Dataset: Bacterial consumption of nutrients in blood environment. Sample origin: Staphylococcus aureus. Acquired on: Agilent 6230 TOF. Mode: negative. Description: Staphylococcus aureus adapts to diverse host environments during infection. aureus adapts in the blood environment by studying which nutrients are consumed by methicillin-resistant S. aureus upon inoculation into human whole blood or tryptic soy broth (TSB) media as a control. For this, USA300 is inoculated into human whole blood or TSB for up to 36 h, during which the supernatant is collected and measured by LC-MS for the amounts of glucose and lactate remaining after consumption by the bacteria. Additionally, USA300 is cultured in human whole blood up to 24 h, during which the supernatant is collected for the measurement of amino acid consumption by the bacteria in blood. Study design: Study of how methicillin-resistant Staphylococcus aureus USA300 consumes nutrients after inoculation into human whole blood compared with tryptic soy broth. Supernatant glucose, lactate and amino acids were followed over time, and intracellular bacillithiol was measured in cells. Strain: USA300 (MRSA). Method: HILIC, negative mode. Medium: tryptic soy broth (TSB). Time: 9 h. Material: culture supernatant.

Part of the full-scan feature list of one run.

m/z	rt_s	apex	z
583.167	98	8.5e3	-
412.881	99	4.3e4	-
301.040	99	3.7e4	-
208.952	99	3.3e4	-
180.838	99	2.2e4	-
233.947	99	2.1e4	-
707.265	99	1.9e4	-
314.904	99	1.8e4	-
212.910	99	1.8e4	-
304.967	99	1.4e4	-
658.166	99	1.1e4	-
490.123	99	1.1e4	-
609.279	99	1.0e4	-
286.067	99	1.0e4	-
555.177	100	3.4e4	-
360.035	100	2.4e4	-
225.085	100	2.3e4	-
203.066	100	2.2e4	-
159.964	100	1.7e4	-
383.066	100	1.6e4	-
176.934	100	1.4e4	-
283.041	100	1.1e4	-
790.928	100	1.1e4	-
154.964	100	9.1e3	-
843.249	100	8.2e3	-
654.230	100	7.3e3	-
831.266	100	7.2e3	-
1158.995	100	7.2e3	-
572.990	101	4.0e4	-
456.114	101	4.0e4	-
558.974	101	3.2e4	-
363.105	101	2.4e4	-
380.041	101	2.2e4	-
497.133	101	1.8e4	1
375.055	101	1.6e4	-
1056.929	101	1.4e4	-
656.952	101	1.3e4	-
294.995	101	1.2e4	-
692.950	101	1.1e4	-
221.030	101	1.0e4	-
678.934	101	9.8e3	-
776.910	101	9.0e3	-
837.398	101	8.5e3	-
594.976	101	7.9e3	-
579.187	101	7.7e3	-
316.107	101	6.1e3	-
1055.881	102	4.7e4	-
345.045	102	3.2e4	-
395.065	102	3.0e4	-
475.014	102	2.3e4	-
154.927	102	2.2e4	-
460.998	102	2.0e4	-
1057.883	102	1.9e4	-
719.082	102	1.9e4	-
377.038	102	1.9e4	-
703.227	102	1.8e4	-
717.240	102	1.7e4	-
381.059	102	1.6e4	-
394.056	102	1.5e4	-
569.172	102	1.3e4	-
839.040	102	1.2e4	-
733.097	102	1.0e4	-
635.124	102	9.7e3	-
569.243	102	7.6e3	-
580.959	102	7.5e3	-
379.029	103	4.2e4	-
209.807	103	1.9e4	-
621.107	103	1.9e4	-
363.022	103	1.8e4	-
537.139	103	1.5e4	-
705.066	103	1.1e4	-
480.172	103	1.1e4	-
959.981	103	1.1e4	-
519.167	103	8.6e3	-
600.248	104	2.0e4	1
349.123	104	1.9e4	-
503.166	104	1.8e4	-
466.154	104	1.8e4	-
423.128	104	1.6e4	-
207.810	104	1.5e4	-
597.285	104	1.5e4	-
630.193	104	1.1e4	-
607.092	104	1.1e4	-
324.094	104	1.0e4	-
417.010	104	8.4e3	-
231.097	105	4.4e4	-
437.141	105	4.1e4	-
153.867	105	3.0e4	-
155.864	105	2.1e4	-
715.277	105	2.0e4	1
299.077	105	1.7e4	-
336.050	105	1.7e4	-
523.132	105	1.5e4	-
193.068	105	1.3e4	-
211.804	105	1.0e4	-
553.207	105	6.9e3	-
457.166	106	4.3e4	-
261.104	106	3.3e4	-
478.207	106	3.3e4	-
431.176	106	2.6e4	-
464.192	106	2.4e4	-
491.178	106	2.3e4	-
298.138	106	2.3e4	-
287.002	106	1.5e4	-
346.112	106	1.1e4	-
494.190	106	9.9e3	-
610.192	106	7.6e3	-
508.215	107	4.0e4	-
255.056	107	3.9e4	-
187.019	107	2.9e4	-
484.205	107	2.4e4	-
175.836	107	2.0e4	-
419.167	107	2.0e4	-
201.801	107	1.9e4	-
290.087	107	1.9e4	-
162.838	107	1.8e4	-
160.841	107	1.7e4	-
796.311	107	1.6e4	-
462.026	107	1.5e4	-
84.976	107	1.0e4	-
193.814	107	8.0e3	-
1053.871	108	2.7e4	-
173.055	108	2.7e4	-
374.145	108	2.0e4	-
232.763	108	1.8e4	-
329.143	108	1.7e4	-
194.012	109	2.2e4	-
969.323	109	2.2e4	-
624.195	109	9.8e3	-
935.339	110	4.4e4	-
404.997	110	4.1e4	-
620.930	110	3.9e4	-
844.241	110	3.0e4	-
759.224	110	3.0e4	-
599.124	110	2.7e4	-
315.056	110	2.3e4	-
382.099	110	2.2e4	-
856.227	110	2.1e4	1
316.036	110	1.9e4	-
953.348	110	1.8e4	-
882.277	110	1.5e4	-
124.959	110	9.8e3	-
1022.373	110	8.8e3	-
540.157	110	7.5e3	-
686.175	111	3.7e4	-
342.044	111	2.0e4	-
480.079	111	1.6e4	-
613.141	111	1.5e4	-
542.164	111	1.1e4	-
476.108	111	1.0e4	-
271.032	111	9.7e3	-
351.071	111	7.7e3	-
543.146	111	6.4e3	-
614.156	111	6.1e3	-
130.928	111	5.6e3	-
992.266	112	3.9e4	1
360.033	112	3.9e4	1
698.227	112	3.0e4	1
386.034	112	3.0e4	-
115.920	112	2.4e4	-
1065.926	112	2.3e4	-
1090.244	112	2.2e4	1
541.156	112	2.0e4	-
487.124	112	1.9e4	-
142.928	112	1.8e4	-
436.148	112	1.6e4	-
670.171	112	1.5e4	-
377.014	112	1.2e4	-
538.184	112	1.1e4	-
796.210	112	1.0e4	-
491.230	112	1.0e4	-
137.969	112	9.4e3	-
601.170	112	8.5e3	-
534.128	112	8.0e3	-
1112.223	112	7.7e3	-
619.182	112	5.4e3	-
409.144	113	4.1e4	1
442.094	113	2.6e4	-
114.933	113	2.4e4	-
397.070	113	2.4e4	1
568.165	113	2.2e4	1
585.106	113	1.7e4	-
294.996	113	1.6e4	-
407.131	113	1.5e4	-
444.090	113	1.4e4	-
566.215	113	1.4e4	-
133.922	113	1.4e4	-
658.172	113	1.2e4	-
439.122	113	1.1e4	-
375.110	113	9.9e3	-
234.984	113	9.7e3	-
399.081	113	9.0e3	-
116.926	113	8.5e3	-
505.246	113	8.4e3	-
447.019	113	8.1e3	-
136.973	113	6.3e3	-
113.935	113	6.2e3	-
603.198	113	6.1e3	-
644.170	113	5.8e3	-
338.990	113	5.7e3	-
